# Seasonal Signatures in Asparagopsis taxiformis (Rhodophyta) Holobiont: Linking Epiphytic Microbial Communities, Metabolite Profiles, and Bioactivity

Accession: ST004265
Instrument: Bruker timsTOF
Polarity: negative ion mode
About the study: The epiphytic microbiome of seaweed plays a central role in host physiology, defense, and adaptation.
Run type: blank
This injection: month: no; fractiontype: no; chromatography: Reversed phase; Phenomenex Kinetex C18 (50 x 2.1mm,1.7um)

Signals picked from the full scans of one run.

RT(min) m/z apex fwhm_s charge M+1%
6.36 719.4879 1.3e3 13 - -
6.36 476.3866 1.2e3 22 - -
6.39 522.3932 1.3e3 11 - -
6.43 552.3645 1.3e3 16 - -
6.43 218.8313 1.0e3 12 - -
6.59 119.9471 1.5e3 17 - -
6.65 116.9628 1.4e3 11 - -
6.70 682.6311 1.4e3 10 - -
6.72 429.2139 1.5e3 15 - -
6.78 288.8879 1.4e3 26 - -
6.80 248.8956 1.5e3 8 - -
6.85 498.8203 1.4e3 11 - -
6.93 534.8173 1.4e3 24 - -
6.93 646.7851 1.3e3 18 - -
6.96 652.7900 1.4e3 20 - -
6.96 668.7708 1.3e3 10 - -
7.01 401.3714 1.4e3 22 - -
7.01 648.7695 1.4e3 13 - -
7.01 458.9107 1.2e3 7 - -
7.03 738.7588 1.3e3 13 - -
7.03 654.7868 1.3e3 14 - -
7.03 303.9092 1.3e3 13 - -
7.03 368.3849 1.2e3 5 - -
7.05 116.9600 1.4e3 33 - -
7.05 609.7914 1.4e3 19 - -
7.05 746.7464 1.3e3 16 - -
7.07 588.7967 1.4e3 23 - -
7.09 372.8663 1.3e3 15 - -
7.12 626.7871 1.2e3 17 - -
7.12 715.7566 1.1e3 9 - -
7.14 694.7612 1.5e3 15 - -
7.14 523.8222 1.4e3 28 - -
7.14 584.7937 1.2e3 14 - -
7.19 637.7776 1.3e3 12 - -
7.29 154.9474 1.3e3 7 - -
7.31 449.8444 1.4e3 28 - -
7.33 490.8196 1.1e3 6 - -
7.45 402.8648 1.4e3 8 - -
7.50 386.8477 1.2e3 11 - -
7.53 393.8583 1.3e3 21 - -
7.60 286.8910 1.3e3 13 - -
7.64 198.9369 1.3e3 30 - -
7.69 388.8408 1.3e3 20 - -
7.70 220.9004 1.4e3 8 - -
7.88 417.8588 1.2e3 13 - -
7.91 346.8500 1.3e3 17 - -
8.10 134.9735 1.1e3 6 - -
8.12 452.8157 1.4e3 38 - -
8.18 304.9016 1.3e3 27 - -
8.25 160.9497 1.3e3 16 - -
8.53 540.8126 1.3e3 7 - -
8.54 381.8694 1.4e3 5 - -
8.68 425.8465 1.4e3 7 - -
8.70 426.8412 1.4e3 12 - -
8.79 309.1712 1.4e3 6 - -
8.81 156.9433 1.5e3 21 - -
8.83 381.8704 1.5e3 25 - -
8.83 244.8753 1.4e3 7 - -
8.90 142.9963 1.2e3 12 - -
8.95 262.9081 1.3e3 41 - -
8.95 482.8717 1.3e3 19 - -
8.95 405.8474 1.3e3 8 - -
8.95 164.9780 1.1e3 6 - -
8.97 145.9709 1.3e3 20 - -
8.98 503.8250 1.2e3 16 - -
9.05 450.8234 1.5e3 40 - -
9.12 540.8150 1.3e3 30 - -
9.32 164.9787 1.1e3 6 - -
9.45 294.1806 1.1e3 10 - -
9.56 641.1763 1.4e3 25 - -
9.57 248.8957 1.3e3 6 - -
9.73 429.2142 1.3e3 20 - -
9.92 527.2000 1.2e3 12 - -
9.94 223.0289 1.5e3 5 - -
9.96 116.9623 1.4e3 35 - -
9.98 410.2671 1.5e3 21 - -
9.98 469.2872 1.4e3 38 - -
10.06 495.3671 1.4e3 43 - -
10.22 690.2839 1.5e3 36 - -
10.22 221.1547 1.2e3 25 - -
10.26 369.3006 1.4e3 9 - -
10.32 406.2881 1.5e3 8 - -
10.32 513.3605 1.3e3 27 - -
10.34 488.2579 1.3e3 11 - -
10.36 521.2200 1.3e3 16 - -
10.36 410.2660 1.3e3 25 - -
10.36 591.4641 1.2e3 13 - -
10.40 216.8331 1.5e3 26 - -
10.40 367.1636 1.4e3 8 - -
10.40 127.0015 1.4e3 29 - -
10.44 469.2883 1.3e3 7 - -
10.46 675.5199 1.3e3 19 - -
10.48 421.2817 1.5e3 18 - -
10.48 471.2730 1.1e3 30 - -
10.50 299.0445 1.5e3 31 - -
10.61 118.9186 1.2e3 12 - -
10.75 261.0602 1.4e3 13 - -
10.93 354.8599 1.5e3 14 - -
10.93 138.9421 1.4e3 10 - -
11.05 758.7529 1.2e3 9 - -
